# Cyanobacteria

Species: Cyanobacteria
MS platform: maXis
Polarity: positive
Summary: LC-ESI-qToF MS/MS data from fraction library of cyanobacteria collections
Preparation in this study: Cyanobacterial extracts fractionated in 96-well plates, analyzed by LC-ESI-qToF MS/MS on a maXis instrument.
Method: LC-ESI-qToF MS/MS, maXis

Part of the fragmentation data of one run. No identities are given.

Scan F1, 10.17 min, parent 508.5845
(133.098, 8); (166.958, 7); (211.069, 7); (226.952, 7); (226.984, 10);
(256.298, 7); (279.833, 7); (303.135, 9); (306.887, 11); (332.229, 9);
(333.936, 8); (371.162, 11); (393.185, 8); (438.326, 9); (441.294, 11);
(459.216, 7); (467.350, 7); (467.815, 9); (474.802, 7); (490.533, 7);
(505.823, 7); (508.584, 100)

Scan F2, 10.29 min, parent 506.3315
(137.079, 14); (154.128, 14); (172.118, 14); (207.104, 13); (235.131, 16);
(243.071, 15); (256.294, 14); (261.214, 14); (311.839, 17); (321.872, 17);
(365.311, 13); (405.298, 19); (432.290, 14); (437.241, 31); (458.296, 14);
(459.225, 13); (464.224, 14); (464.992, 14); (469.376, 14); (503.369, 14);
(504.350, 18); (506.327, 100)

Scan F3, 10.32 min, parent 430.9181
(69.916, 7); (121.104, 10); (158.965, 10); (177.124, 7); (226.951, 100);
(227.953, 15); (292.962, 8); (300.276, 7); (318.865, 9); (320.863, 7);
(347.303, 7); (387.374, 8); (393.350, 14); (394.350, 8); (411.363, 23);
(412.362, 14); (428.282, 16); (429.230, 7); (429.282, 9); (429.318, 21);
(429.370, 36); (429.403, 15)

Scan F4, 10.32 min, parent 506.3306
(151.119, 12); (162.100, 14); (172.118, 10); (175.096, 9); (217.080, 11);
(242.082, 11); (256.300, 9); (284.299, 11); (319.217, 9); (390.864, 12);
(417.338, 9); (424.770, 13); (427.273, 20); (440.145, 9); (442.876, 10);
(459.284, 9); (463.300, 11); (474.309, 10); (503.212, 9); (503.824, 9);
(504.338, 11); (506.326, 100)

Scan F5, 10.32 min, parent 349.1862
(142.125, 8); (184.890, 6); (203.136, 8); (261.101, 8); (280.227, 6);
(281.952, 7); (283.950, 6); (309.110, 8); (347.131, 12); (347.181, 6);
(347.239, 6); (349.184, 100)

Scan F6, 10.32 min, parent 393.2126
(121.098, 8); (131.088, 7); (145.105, 9); (149.024, 9); (158.966, 8);
(175.843, 6); (226.948, 12); (227.960, 7); (229.106, 7); (239.017, 7);
(255.243, 7); (297.252, 7); (352.365, 6); (362.191, 9); (379.385, 8);
(391.184, 7); (391.321, 7); (391.370, 5); (393.210, 100)

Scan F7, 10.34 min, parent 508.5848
(133.083, 4); (184.887, 7); (226.956, 9); (279.129, 4); (281.134, 4);
(303.184, 4); (306.888, 5); (311.003, 4); (373.216, 4); (405.290, 4);
(441.270, 4); (451.483, 4); (463.812, 4); (470.193, 4); (476.321, 4);
(477.225, 4); (477.295, 4); (505.294, 5); (505.496, 4); (506.329, 23);
(506.561, 6); (508.581, 100)

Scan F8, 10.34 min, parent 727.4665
(158.966, 10); (176.067, 8); (216.921, 8); (223.960, 8); (226.957, 11);
(252.872, 20); (302.212, 10); (323.115, 9); (325.211, 9); (345.232, 11);
(356.821, 8); (397.078, 9); (473.381, 8); (489.287, 8); (509.369, 10);
(522.862, 8); (529.359, 9); (556.381, 8); (592.815, 13); (685.427, 9);
(724.525, 12); (727.458, 100)

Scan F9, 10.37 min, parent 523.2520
(199.207, 4); (253.877, 4); (267.092, 9); (269.086, 5); (289.073, 5);
(291.074, 5); (303.191, 7); (320.867, 5); (333.241, 3); (388.847, 4);
(451.294, 13); (453.282, 9); (482.221, 5); (487.271, 80); (488.275, 25);
(489.268, 72); (490.274, 15); (491.268, 7); (520.339, 4); (521.354, 4);
(521.571, 4); (523.248, 100)

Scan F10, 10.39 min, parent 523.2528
(184.888, 4); (199.199, 4); (267.091, 6); (289.074, 5); (291.074, 4);
(303.193, 3); (320.862, 5); (388.866, 4); (437.410, 3); (451.290, 11);
(453.299, 6); (482.212, 5); (483.336, 5); (487.269, 94); (488.274, 23);
(489.268, 55); (490.270, 8); (491.265, 4); (503.335, 4); (520.582, 4);
(521.300, 4); (523.246, 100)

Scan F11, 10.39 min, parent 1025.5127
(121.041, 9); (199.904, 9); (226.952, 13); (291.068, 10); (362.926, 9);
(440.947, 9); (451.292, 32); (453.283, 13); (477.173, 9); (487.270, 49);
(488.271, 23); (489.268, 19); (491.255, 12); (522.301, 15); (523.247, 100);
(523.303, 13); (524.253, 21); (524.320, 9); (525.243, 69); (526.246, 19);
(527.242, 16); (547.147, 9)

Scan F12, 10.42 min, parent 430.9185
(113.132, 5); (133.108, 6); (158.961, 22); (179.141, 5); (195.976, 6);
(217.065, 5); (226.950, 100); (227.984, 7); (228.951, 8); (249.967, 5);
(275.235, 5); (362.927, 8); (387.358, 9); (397.237, 5); (416.274, 5);
(427.239, 5); (427.309, 7); (428.287, 8); (428.738, 5); (429.263, 12);
(429.320, 22); (429.410, 16)

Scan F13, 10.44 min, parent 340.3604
(150.837, 2); (159.046, 3); (175.953, 2); (184.890, 2); (218.104, 2);
(224.881, 2); (226.960, 2); (234.034, 2); (237.870, 2); (271.126, 3);
(272.988, 3); (273.784, 2); (277.173, 2); (279.880, 2); (284.299, 2);
(304.700, 3); (310.217, 3); (319.814, 3); (327.203, 2); (337.105, 2);
(337.167, 2); (340.356, 100)

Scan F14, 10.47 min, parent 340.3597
(125.021, 2); (125.132, 2); (128.111, 1); (137.131, 2); (191.067, 2);
(191.086, 2); (263.105, 2); (270.842, 2); (270.999, 2); (280.243, 1);
(282.718, 2); (287.284, 1); (302.121, 1); (305.371, 2); (309.258, 1);
(325.215, 2); (338.198, 2); (338.342, 3); (340.357, 100)

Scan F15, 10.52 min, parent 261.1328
(130.992, 4); (171.111, 4); (218.146, 3); (220.052, 4); (255.072, 3);
(259.076, 4); (259.118, 8); (259.153, 4); (259.281, 4); (261.130, 100)

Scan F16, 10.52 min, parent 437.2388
(142.938, 8); (184.893, 8); (245.076, 9); (252.879, 15); (265.140, 8);
(277.217, 8); (295.071, 9); (320.854, 9); (321.283, 7); (322.915, 8);
(355.192, 9); (371.155, 10); (374.810, 11); (397.308, 12); (400.715, 10);
(417.054, 9); (434.216, 10); (434.288, 8); (434.527, 8); (434.714, 11);
(435.363, 8); (437.235, 100)

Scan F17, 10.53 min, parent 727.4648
(145.967, 8); (182.124, 8); (226.952, 15); (237.134, 7); (250.896, 7);
(261.147, 10); (276.902, 9); (310.908, 7); (320.874, 7); (341.306, 9);
(372.191, 11); (399.251, 9); (423.271, 7); (432.911, 8); (456.997, 8);
(483.310, 7); (494.567, 9); (522.849, 8); (525.843, 11); (658.367, 7);
(677.397, 9); (727.460, 100)

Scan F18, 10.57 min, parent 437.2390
(157.099, 8); (158.086, 7); (179.130, 6); (184.884, 14); (197.973, 6);
(212.053, 8); (261.133, 10); (320.872, 6); (321.860, 8); (339.143, 6);
(363.263, 6); (371.161, 14); (398.254, 7); (398.312, 7); (435.184, 5);
(435.304, 13); (435.383, 9); (437.236, 100)

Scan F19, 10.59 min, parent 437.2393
(101.061, 7); (165.018, 7); (189.133, 7); (200.200, 5); (214.131, 4);
(218.134, 5); (252.873, 5); (257.221, 5); (298.176, 5); (301.174, 5);
(315.160, 5); (321.871, 7); (352.025, 6); (360.281, 4); (371.158, 7);
(393.197, 4); (406.215, 5); (434.240, 6); (434.280, 6); (435.216, 7);
(435.323, 6); (437.236, 100)

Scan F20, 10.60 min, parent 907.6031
(158.966, 9); (226.950, 59); (315.162, 13); (362.928, 13); (430.915, 10);
(441.295, 100); (442.300, 26); (443.304, 16); (453.310, 11); (455.298, 10);
(485.352, 20); (486.370, 17); (487.365, 13); (489.285, 77); (490.291, 18);
(491.281, 56); (494.563, 22); (498.900, 16); (634.869, 20); (702.860, 12);
(770.862, 15); (903.573, 17)

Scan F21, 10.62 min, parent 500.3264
(158.966, 27); (173.126, 11); (175.014, 22); (184.894, 10); (207.110, 11);
(226.951, 100); (227.000, 10); (252.880, 13); (265.963, 14); (307.256, 11);
(315.053, 10); (320.867, 14); (362.931, 33); (388.851, 19); (421.308, 11);
(456.218, 11); (457.368, 10); (468.297, 34); (469.299, 15); (470.297, 12);
(497.574, 16); (498.268, 15)

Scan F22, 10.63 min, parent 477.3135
(226.948, 16); (256.265, 21); (293.888, 21); (306.904, 16); (319.217, 18);
(325.973, 21); (337.150, 28); (395.122, 18); (407.300, 17); (417.347, 19);
(430.859, 19); (435.245, 17); (441.280, 38); (459.268, 19); (474.257, 17);
(474.336, 21); (474.799, 17); (475.198, 17); (475.312, 17); (475.352, 17);
(475.792, 17); (477.312, 100)

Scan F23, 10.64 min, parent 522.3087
(157.012, 6); (172.114, 5); (180.909, 6); (184.885, 6); (196.112, 6);
(218.043, 6); (230.086, 6); (303.195, 19); (317.211, 5); (321.225, 5);
(385.156, 5); (388.850, 6); (479.310, 5); (480.510, 9); (483.329, 6);
(490.798, 6); (498.927, 6); (502.717, 5); (519.433, 12); (520.311, 5);
(520.434, 8); (522.304, 100)

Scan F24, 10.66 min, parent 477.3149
(139.107, 12); (147.021, 14); (243.940, 12); (256.265, 13); (264.091, 12);
(265.882, 12); (291.886, 15); (292.894, 13); (293.886, 20); (337.157, 20);
(348.379, 14); (397.232, 14); (409.314, 14); (413.266, 15); (459.301, 12);
(474.226, 16); (474.824, 13); (475.282, 19); (475.322, 21); (475.427, 13);
(475.774, 15); (477.310, 100)

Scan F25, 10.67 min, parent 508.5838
(149.097, 3); (188.107, 3); (199.091, 4); (226.952, 5); (246.114, 4);
(263.111, 3); (278.118, 3); (301.176, 5); (304.979, 4); (306.899, 5);
(360.340, 4); (373.719, 3); (389.189, 3); (439.146, 5); (441.295, 37);
(442.300, 6); (468.159, 3); (469.338, 5); (505.318, 6); (506.331, 4);
(506.345, 9); (508.580, 100)

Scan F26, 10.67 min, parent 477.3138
(102.092, 22); (165.012, 14); (166.046, 14); (173.079, 17); (177.106, 18);
(197.008, 17); (228.236, 16); (229.274, 13); (238.902, 27); (256.258, 16);
(256.296, 14); (275.119, 16); (337.150, 14); (377.337, 15); (411.111, 15);
(417.353, 14); (435.321, 17); (464.223, 17); (471.481, 14); (474.342, 13);
(474.836, 13); (477.311, 100)

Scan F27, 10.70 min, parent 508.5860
(142.937, 12); (151.069, 12); (156.098, 15); (223.132, 14); (226.952, 29);
(282.309, 16); (284.299, 11); (290.165, 13); (306.897, 19); (348.338, 14);
(371.151, 12); (439.142, 18); (441.296, 100); (442.297, 13); (442.875, 17);
(464.412, 12); (474.260, 13); (475.318, 13); (505.523, 14); (506.208, 12);
(506.321, 15); (506.562, 12)

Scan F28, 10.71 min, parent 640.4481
(136.135, 55); (196.176, 48); (200.955, 57); (214.154, 52); (250.196, 61);
(269.118, 54); (283.281, 48); (327.019, 52); (422.918, 52); (430.280, 44);
(441.300, 43); (498.366, 48); (520.584, 44); (554.284, 44); (569.369, 47);
(574.319, 44); (606.401, 76); (631.448, 44); (637.369, 52); (637.420, 100);
(637.977, 48); (638.471, 67)

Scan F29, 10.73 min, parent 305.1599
(117.960, 7); (173.114, 6); (223.987, 6); (227.176, 5); (239.845, 6);
(247.127, 5); (261.174, 7); (285.095, 6); (285.135, 6); (303.107, 6);
(303.191, 6); (305.157, 100)

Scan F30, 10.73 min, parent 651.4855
(151.111, 10); (166.918, 11); (226.954, 13); (237.067, 11); (251.120, 11);
(252.883, 10); (274.183, 12); (362.931, 13); (377.094, 10); (380.270, 10);
(437.302, 10); (448.321, 11); (515.407, 10); (556.315, 10); (576.391, 10);
(581.415, 12); (586.431, 10); (596.144, 10); (609.459, 10); (636.837, 11);
(649.447, 19); (651.480, 100)
